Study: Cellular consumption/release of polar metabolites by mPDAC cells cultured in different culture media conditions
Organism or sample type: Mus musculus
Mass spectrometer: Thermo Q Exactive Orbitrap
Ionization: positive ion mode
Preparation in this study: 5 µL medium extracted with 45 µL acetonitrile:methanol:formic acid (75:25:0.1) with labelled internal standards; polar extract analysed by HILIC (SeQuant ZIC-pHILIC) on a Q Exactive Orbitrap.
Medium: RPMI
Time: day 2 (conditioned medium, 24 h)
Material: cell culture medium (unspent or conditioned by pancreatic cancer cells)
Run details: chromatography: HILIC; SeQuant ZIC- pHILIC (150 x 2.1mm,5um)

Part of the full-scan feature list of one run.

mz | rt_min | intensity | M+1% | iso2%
191.092 | 3.59 | 1.1e5 | - | -
304.372 | 3.59 | 9.9e4 | - | -
250.989 | 3.59 | 8.2e4 | - | -
220.109 | 3.59 | 7.1e4 | - | -
105.954 | 3.61 | 9.7e4 | - | -
263.097 | 3.61 | 7.8e4 | - | -
570.458 | 3.61 | 6.9e4 | - | -
149.083 | 3.61 | 6.2e4 | - | -
237.912 | 3.63 | 8.2e4 | - | -
212.129 | 3.63 | 5.8e4 | - | -
681.484 | 3.63 | 5.4e4 | - | -
233.916 | 3.65 | 3.3e5 | - | -
235.914 | 3.65 | 2.8e5 | - | -
250.094 | 3.65 | 2.7e5 | 16 | -
103.956 | 3.65 | 2.4e5 | - | -
376.260 | 3.65 | 1.1e5 | - | -
209.123 | 3.65 | 9.3e4 | - | -
796.680 | 3.65 | 7.2e4 | - | -
206.123 | 3.65 | 6.6e4 | - | -
155.118 | 3.65 | 5.8e4 | - | -
247.109 | 3.67 | 2.4e5 | - | -
315.113 | 3.67 | 2.2e5 | - | -
212.104 | 3.67 | 8.4e4 | - | -
821.684 | 3.67 | 5.9e4 | - | -
194.049 | 3.67 | 5.0e4 | - | -
134.082 | 3.69 | 1.5e5 | - | -
354.286 | 3.69 | 4.9e4 | - | -
200.076 | 3.69 | 4.8e4 | - | -
222.113 | 3.69 | 4.7e4 | - | -
214.144 | 3.69 | 4.7e4 | - | -
174.105 | 3.71 | 8.7e4 | - | -
399.028 | 3.71 | 7.7e4 | - | -
278.249 | 3.73 | 4.8e4 | - | -
220.064 | 3.75 | 1.1e5 | - | -
170.118 | 3.77 | 1.4e5 | - | -
342.172 | 3.77 | 4.5e4 | - | -
146.102 | 3.79 | 1.8e5 | - | -
270.156 | 3.79 | 1.1e5 | - | -
151.053 | 3.79 | 9.8e4 | - | -
195.123 | 3.79 | 8.3e4 | - | -
253.129 | 3.79 | 5.2e4 | - | -
147.077 | 3.84 | 1.5e5 | - | -
132.075 | 3.84 | 5.3e4 | - | -
104.067 | 3.84 | 4.6e4 | - | -
252.110 | 3.88 | 1.4e5 | - | -
128.073 | 3.88 | 6.1e4 | - | -
176.038 | 3.90 | 1.3e5 | - | -
187.112 | 3.92 | 8.5e4 | - | -
239.150 | 3.92 | 4.5e4 | - | -
207.107 | 3.94 | 1.3e5 | - | -
224.134 | 3.94 | 4.8e4 | - | -
117.066 | 3.94 | 4.7e4 | - | -
180.124 | 3.96 | 1.3e5 | - | -
133.107 | 3.96 | 1.1e5 | - | -
159.086 | 3.96 | 9.3e4 | - | -
104.075 | 3.96 | 5.3e4 | - | -
244.168 | 3.98 | 1.4e5 | - | -
282.192 | 4.00 | 1.5e5 | - | -
129.139 | 4.00 | 6.7e4 | - | -
244.119 | 4.00 | 5.9e4 | - | -
147.086 | 4.02 | 8.2e4 | - | -
380.088 | 4.02 | 7.2e4 | - | -
553.910 | 4.02 | 5.7e4 | - | -
310.238 | 4.02 | 5.3e4 | - | -
335.159 | 4.02 | 4.4e4 | - | -
170.058 | 4.04 | 1.7e5 | - | -
247.075 | 4.04 | 1.4e5 | - | -
352.033 | 4.04 | 1.3e5 | - | -
337.140 | 4.04 | 7.8e4 | - | -
405.200 | 4.04 | 7.6e4 | - | -
424.074 | 4.04 | 7.2e4 | - | -
138.055 | 4.04 | 6.7e4 | - | -
350.419 | 4.04 | 5.3e4 | - | -
245.196 | 4.04 | 4.7e4 | - | -
281.170 | 4.04 | 4.6e4 | - | -
233.150 | 4.04 | 4.6e4 | - | -
170.066 | 4.06 | 1.3e5 | - | -
245.068 | 4.06 | 1.3e5 | - | -
170.113 | 4.06 | 1.1e5 | - | -
353.267 | 4.06 | 8.1e4 | - | -
390.322 | 4.06 | 7.9e4 | - | -
142.117 | 4.06 | 6.7e4 | - | -
158.118 | 4.06 | 6.1e4 | - | -
281.114 | 4.06 | 5.4e4 | - | -
184.731 | 4.06 | 4.5e4 | - | -
221.039 | 4.06 | 4.5e4 | - | -
171.079 | 4.08 | 3.9e5 | - | -
160.097 | 4.08 | 2.8e5 | - | -
192.160 | 4.08 | 8.7e4 | - | -
648.463 | 4.08 | 8.3e4 | - | -
169.098 | 4.08 | 8.1e4 | - | -
233.093 | 4.08 | 7.5e4 | - | -
194.104 | 4.08 | 7.3e4 | - | -
164.137 | 4.08 | 7.1e4 | - | -
380.338 | 4.08 | 7.1e4 | - | -
248.059 | 4.08 | 6.7e4 | - | -
556.443 | 4.08 | 6.5e4 | - | -
167.007 | 4.08 | 6.5e4 | - | -
522.873 | 4.08 | 6.2e4 | - | -
146.093 | 4.08 | 6.1e4 | - | -
256.782 | 4.08 | 5.5e4 | - | -
250.889 | 4.08 | 5.3e4 | - | -
131.092 | 4.08 | 5.1e4 | - | -
264.160 | 4.08 | 4.9e4 | - | -
167.011 | 4.08 | 4.7e4 | - | -
168.776 | 4.08 | 4.6e4 | - | -
287.220 | 4.08 | 4.4e4 | - | -
290.117 | 4.10 | 2.9e5 | - | -
195.082 | 4.10 | 2.6e5 | - | -
124.076 | 4.10 | 1.8e5 | - | -
186.077 | 4.10 | 1.1e5 | - | -
638.121 | 4.10 | 9.7e4 | - | -
159.590 | 4.10 | 7.2e4 | - | -
191.165 | 4.10 | 7.0e4 | - | -
163.089 | 4.10 | 6.6e4 | - | -
233.114 | 4.10 | 6.4e4 | - | -
326.197 | 4.10 | 6.4e4 | - | -
512.505 | 4.10 | 5.8e4 | - | -
211.170 | 4.10 | 5.5e4 | - | -
350.414 | 4.10 | 5.4e4 | - | -
294.449 | 4.10 | 5.3e4 | - | -
384.581 | 4.10 | 5.0e4 | - | -
300.279 | 4.10 | 5.0e4 | - | -
138.067 | 4.10 | 4.7e4 | - | -
133.073 | 4.10 | 4.7e4 | - | -
423.999 | 4.10 | 4.6e4 | - | -
411.562 | 4.10 | 4.6e4 | - | -
164.102 | 4.10 | 4.6e4 | - | -
130.050 | 4.10 | 4.5e4 | - | -
238.156 | 4.10 | 4.5e4 | - | -
264.962 | 4.10 | 4.5e4 | - | -
273.059 | 4.12 | 3.1e5 | - | -
193.098 | 4.12 | 1.7e5 | - | -
159.531 | 4.12 | 1.3e5 | - | -
235.093 | 4.12 | 1.1e5 | - | -
221.142 | 4.12 | 8.0e4 | - | -
173.089 | 4.12 | 6.9e4 | - | -
159.472 | 4.12 | 6.5e4 | - | -
346.145 | 4.12 | 5.9e4 | - | -
192.272 | 4.12 | 5.5e4 | - | -
90.055 | 4.12 | 4.9e4 | - | -
518.902 | 4.12 | 4.8e4 | - | -
162.562 | 4.12 | 4.6e4 | - | -
242.114 | 4.14 | 4.5e5 | - | -
137.046 | 4.14 | 2.1e5 | - | -
170.102 | 4.14 | 2.0e5 | - | -
347.142 | 4.14 | 1.7e5 | - | -
377.146 | 4.14 | 1.5e5 | - | -
119.072 | 4.14 | 1.1e5 | - | -
258.109 | 4.14 | 1.1e5 | - | -
294.445 | 4.14 | 6.4e4 | - | -
173.117 | 4.14 | 5.4e4 | - | -
256.177 | 4.14 | 5.3e4 | - | -
586.858 | 4.14 | 4.9e4 | - | -
137.108 | 4.14 | 4.4e4 | - | -
121.040 | 4.16 | 4.1e5 | - | -
170.105 | 4.16 | 2.1e5 | - | -
283.105 | 4.16 | 1.7e5 | - | -
170.064 | 4.16 | 1.2e5 | - | -
325.228 | 4.16 | 6.0e4 | - | -
381.298 | 4.16 | 5.8e4 | - | -
205.091 | 4.18 | 1.0e5 | - | -
424.049 | 4.18 | 7.9e4 | - | -
240.192 | 4.18 | 7.7e4 | - | -
701.631 | 4.18 | 7.0e4 | - | -
182.118 | 4.18 | 4.6e4 | - | -
186.113 | 4.18 | 4.4e4 | - | -
192.135 | 4.20 | 8.4e4 | - | -
243.118 | 4.20 | 5.4e4 | - | -
229.155 | 4.22 | 1.1e5 | - | -
241.094 | 4.22 | 7.7e4 | - | -
164.092 | 4.22 | 6.4e4 | - | -
150.055 | 4.24 | 5.0e5 | 11 | -
176.093 | 4.24 | 1.1e5 | - | -
232.155 | 4.24 | 9.9e4 | - | -
165.105 | 4.26 | 1.8e5 | - | -
386.327 | 4.26 | 5.5e4 | - | -
328.140 | 4.28 | 1.8e5 | - | -
312.131 | 4.28 | 5.6e4 | - | -
271.076 | 4.30 | 1.9e5 | - | -
316.119 | 4.30 | 5.0e4 | - | -
238.108 | 4.32 | 3.4e5 | 16 | -
136.043 | 4.34 | 1.6e5 | - | -
124.040 | 4.34 | 6.2e4 | - | -
191.104 | 4.34 | 4.4e4 | - | -
209.103 | 4.36 | 2.5e5 | - | -
245.125 | 4.36 | 9.1e4 | - | -
216.160 | 4.36 | 8.0e4 | - | -
219.080 | 4.36 | 4.9e4 | - | -
226.129 | 4.38 | 2.6e5 | - | -
247.125 | 4.38 | 5.8e4 | - | -
77.070 | 4.40 | 7.9e4 | - | -
231.085 | 4.40 | 5.4e4 | - | -
146.082 | 4.42 | 1.6e5 | - | -
147.081 | 4.42 | 6.4e4 | - | -
218.103 | 4.42 | 5.3e4 | - | -
219.135 | 4.44 | 2.1e5 | - | -
281.202 | 4.46 | 1.2e5 | - | -
130.066 | 4.46 | 7.0e4 | - | -
330.203 | 4.46 | 6.2e4 | - | -
205.074 | 4.46 | 5.0e4 | - | -
104.074 | 4.46 | 4.7e4 | - | -
158.093 | 4.48 | 2.4e5 | - | -
268.105 | 4.48 | 1.8e5 | - | -
283.137 | 4.48 | 1.1e5 | - | -
206.082 | 4.48 | 1.1e5 | - | -
164.113 | 4.48 | 7.7e4 | - | -
283.144 | 4.48 | 7.2e4 | - | -
284.129 | 4.48 | 5.3e4 | - | -
203.114 | 4.48 | 4.8e4 | - | -
145.061 | 4.48 | 4.7e4 | - | -
387.097 | 4.50 | 2.0e5 | - | -
323.176 | 4.50 | 9.6e4 | - | -
163.098 | 4.50 | 7.8e4 | - | -
283.140 | 4.52 | 1.5e5 | - | -
283.111 | 4.52 | 1.1e5 | - | -
237.137 | 4.52 | 8.3e4 | - | -
281.117 | 4.52 | 7.0e4 | - | -
386.102 | 4.52 | 5.7e4 | - | -
285.128 | 4.54 | 1.8e5 | - | -
269.162 | 4.54 | 1.4e5 | - | -
70.780 | 4.54 | 7.2e4 | - | -
188.201 | 4.54 | 5.2e4 | - | -
198.135 | 4.54 | 4.6e4 | - | -
282.127 | 4.56 | 5.7e5 | - | -
278.138 | 4.56 | 4.8e5 | - | -
145.067 | 4.56 | 5.4e4 | - | -
494.212 | 4.56 | 4.6e4 | - | -
328.131 | 4.58 | 1.2e5 | - | -
177.124 | 4.58 | 9.1e4 | - | -
402.127 | 4.58 | 8.4e4 | - | -
281.123 | 4.60 | 6.7e4 | - | -
183.116 | 4.60 | 6.3e4 | - | -
104.067 | 4.60 | 4.9e4 | - | -
172.097 | 4.62 | 1.6e5 | - | -
189.124 | 4.62 | 1.4e5 | - | -
156.102 | 4.62 | 4.7e4 | - | -
243.135 | 4.64 | 6.0e4 | - | -
197.151 | 4.64 | 4.3e4 | - | -
178.108 | 4.66 | 1.7e5 | - | -
224.092 | 4.66 | 1.2e5 | - | -
141.066 | 4.66 | 4.7e4 | - | -
185.105 | 4.68 | 4.8e4 | - | -
136.076 | 4.70 | 4.7e4 | - | -
112.051 | 4.72 | 5.0e4 | - | -
177.116 | 4.72 | 4.4e4 | - | -
258.109 | 4.74 | 4.0e5 | 14 | -
166.090 | 4.74 | 3.2e5 | - | -
250.140 | 4.74 | 1.3e5 | - | -
282.166 | 4.74 | 1.1e5 | - | -
268.151 | 4.74 | 5.2e4 | - | -
182.082 | 4.74 | 4.7e4 | - | -
268.143 | 4.76 | 9.5e4 | - | -
104.075 | 4.76 | 4.7e4 | - | -
276.145 | 4.78 | 1.9e5 | 16 | -
195.088 | 4.78 | 5.1e4 | - | -
120.056 | 4.78 | 5.0e4 | - | -
326.127 | 4.78 | 4.3e4 | - | -
324.126 | 4.80 | 1.6e5 | - | -
142.086 | 4.82 | 9.7e4 | - | -
181.069 | 4.82 | 4.4e4 | - | -
158.082 | 4.84 | 1.1e5 | - | -
137.069 | 4.84 | 9.6e4 | - | -
136.062 | 4.86 | 4.9e5 | 5 | -
142.076 | 4.86 | 3.0e5 | - | -
327.125 | 4.86 | 9.1e4 | - | -
288.124 | 4.86 | 6.7e4 | - | -
221.093 | 4.86 | 6.3e4 | - | -
180.066 | 4.88 | 4.1e5 | - | -
130.098 | 4.88 | 3.6e5 | - | -
182.106 | 4.88 | 1.4e5 | - | -
162.105 | 4.88 | 1.4e5 | - | -
164.121 | 4.88 | 1.2e5 | - | -
159.536 | 4.88 | 5.3e4 | - | -
141.085 | 4.90 | 1.5e5 | - | -
260.161 | 4.90 | 7.5e4 | - | -
153.066 | 4.90 | 5.3e4 | - | -
141.067 | 4.90 | 4.4e4 | - | -
206.123 | 4.94 | 2.5e5 | - | -
134.027 | 4.96 | 4.9e5 | - | -
137.038 | 4.96 | 5.4e4 | - | -
210.134 | 4.98 | 4.3e5 | - | -
258.171 | 4.98 | 9.1e4 | - | -
244.141 | 4.98 | 5.5e4 | - | -
262.125 | 4.98 | 5.1e4 | - | -
250.179 | 5.01 | 4.9e4 | - | -
135.067 | 5.03 | 9.8e4 | - | -
144.066 | 5.03 | 7.7e4 | - | -
90.055 | 5.03 | 4.7e4 | - | -
233.202 | 5.03 | 4.6e4 | - | -
100.112 | 5.05 | 1.2e5 | - | -
309.152 | 5.07 | 9.9e4 | - | -
152.057 | 5.07 | 8.6e4 | - | -
424.079 | 5.07 | 6.6e4 | - | -
226.149 | 5.07 | 4.8e4 | - | -
141.103 | 5.07 | 4.8e4 | - | -
117.080 | 5.09 | 4.1e5 | - | -
146.118 | 5.09 | 3.3e5 | - | -
305.125 | 5.09 | 2.6e5 | 18 | -
117.103 | 5.09 | 7.6e4 | - | -
111.056 | 5.09 | 7.5e4 | - | -
243.104 | 5.09 | 6.6e4 | - | -
168.077 | 5.09 | 6.2e4 | - | -
133.064 | 5.09 | 4.8e4 | - | -
227.201 | 5.09 | 4.7e4 | - | -
388.255 | 5.09 | 4.4e4 | - | -
117.073 | 5.11 | 2.1e5 | - | -
159.531 | 5.11 | 9.1e4 | - | -
222.123 | 5.11 | 8.4e4 | - | -
638.116 | 5.11 | 5.6e4 | - | -
228.233 | 5.11 | 4.4e4 | - | -
172.093 | 5.13 | 1.0e5 | - | -
182.112 | 5.13 | 6.9e4 | - | -
439.383 | 5.13 | 4.6e4 | - | -
89.090 | 5.15 | 3.2e5 | - | -
211.138 | 5.15 | 1.3e5 | - | -
230.145 | 5.15 | 9.4e4 | - | -
246.115 | 5.15 | 7.3e4 | - | -
175.098 | 5.15 | 7.0e4 | - | -
211.170 | 5.15 | 5.8e4 | - | -
234.160 | 5.15 | 5.8e4 | - | -
142.117 | 5.15 | 5.2e4 | - | -
454.421 | 5.17 | 3.5e5 | 28 | -
116.079 | 5.17 | 3.5e5 | - | -
328.173 | 5.17 | 1.3e5 | - | -
255.145 | 5.17 | 6.9e4 | - | -
100.076 | 5.17 | 6.1e4 | - | -
164.067 | 5.17 | 6.0e4 | - | -
180.094 | 5.17 | 5.2e4 | - | -
157.074 | 5.17 | 5.2e4 | - | -
333.122 | 5.17 | 5.0e4 | - | -
586.858 | 5.17 | 4.8e4 | - | -
139.067 | 5.19 | 4.0e5 | - | -
251.131 | 5.19 | 3.7e5 | - | -
355.217 | 5.19 | 3.1e5 | 21 | -
228.145 | 5.19 | 2.4e5 | - | -
158.112 | 5.19 | 2.0e5 | - | -
336.196 | 5.19 | 1.8e5 | - | -
324.092 | 5.19 | 9.8e4 | - | -
242.114 | 5.19 | 9.0e4 | - | -
218.139 | 5.19 | 8.9e4 | - | -
865.307 | 5.19 | 6.7e4 | - | -
151.087 | 5.19 | 6.4e4 | - | -
272.151 | 5.19 | 5.6e4 | - | -
208.109 | 5.19 | 5.3e4 | - | -
401.248 | 5.19 | 5.2e4 | - | -
75.100 | 5.19 | 5.2e4 | - | -
336.181 | 5.19 | 4.8e4 | - | -
156.102 | 5.19 | 4.7e4 | - | -
502.405 | 5.19 | 4.7e4 | - | -
117.097 | 5.21 | 3.0e5 | - | -
117.092 | 5.21 | 1.5e5 | - | -
184.097 | 5.21 | 1.4e5 | - | -
345.227 | 5.21 | 9.5e4 | - | -
531.291 | 5.21 | 7.3e4 | - | -
215.140 | 5.21 | 7.0e4 | - | -
444.218 | 5.21 | 6.1e4 | - | -
865.330 | 5.21 | 5.9e4 | - | -
168.946 | 5.21 | 5.6e4 | - | -
200.103 | 5.21 | 5.1e4 | - | -
291.134 | 5.21 | 4.8e4 | - | -
227.170 | 5.21 | 4.6e4 | - | -
250.888 | 5.21 | 4.4e4 | - | -
228.173 | 5.23 | 4.3e5 | - | -
202.108 | 5.23 | 2.6e5 | - | -
117.100 | 5.23 | 1.4e5 | - | -
350.122 | 5.23 | 1.3e5 | - | -
165.105 | 5.23 | 7.1e4 | - | -
237.087 | 5.23 | 6.4e4 | - | -
103.087 | 5.23 | 5.6e4 | - | -
210.113 | 5.23 | 5.5e4 | - | -
278.249 | 5.23 | 5.3e4 | - | -
117.082 | 5.25 | 4.5e5 | - | -
361.174 | 5.25 | 3.0e5 | - | -
117.076 | 5.25 | 1.1e5 | - | -
208.134 | 5.25 | 4.8e4 | - | -
444.895 | 5.25 | 4.8e4 | - | -
177.069 | 5.27 | 1.6e5 | - | -
117.066 | 5.27 | 9.5e4 | - | -
162.113 | 5.27 | 5.4e4 | - | -
204.124 | 5.29 | 1.7e5 | - | -
137.046 | 5.29 | 7.7e4 | - | -
292.119 | 5.29 | 7.5e4 | - | -
108.069 | 5.29 | 6.6e4 | - | -
212.103 | 5.31 | 1.3e5 | - | -
135.123 | 5.31 | 5.8e4 | - | -
142.123 | 5.31 | 4.8e4 | - | -
267.078 | 5.33 | 2.8e5 | - | -
127.123 | 5.33 | 9.7e4 | - | -
212.150 | 5.33 | 7.2e4 | - | -
89.079 | 5.33 | 6.4e4 | - | -
138.067 | 5.33 | 5.3e4 | - | -
662.498 | 5.35 | 6.8e4 | - | -
246.134 | 5.35 | 6.1e4 | - | -
681.484 | 5.35 | 5.8e4 | - | -
294.447 | 5.35 | 5.6e4 | - | -
332.150 | 5.35 | 5.6e4 | - | -
385.326 | 5.35 | 4.9e4 | - | -
227.085 | 5.37 | 6.0e5 | 15 | -
153.142 | 5.37 | 3.6e5 | - | -
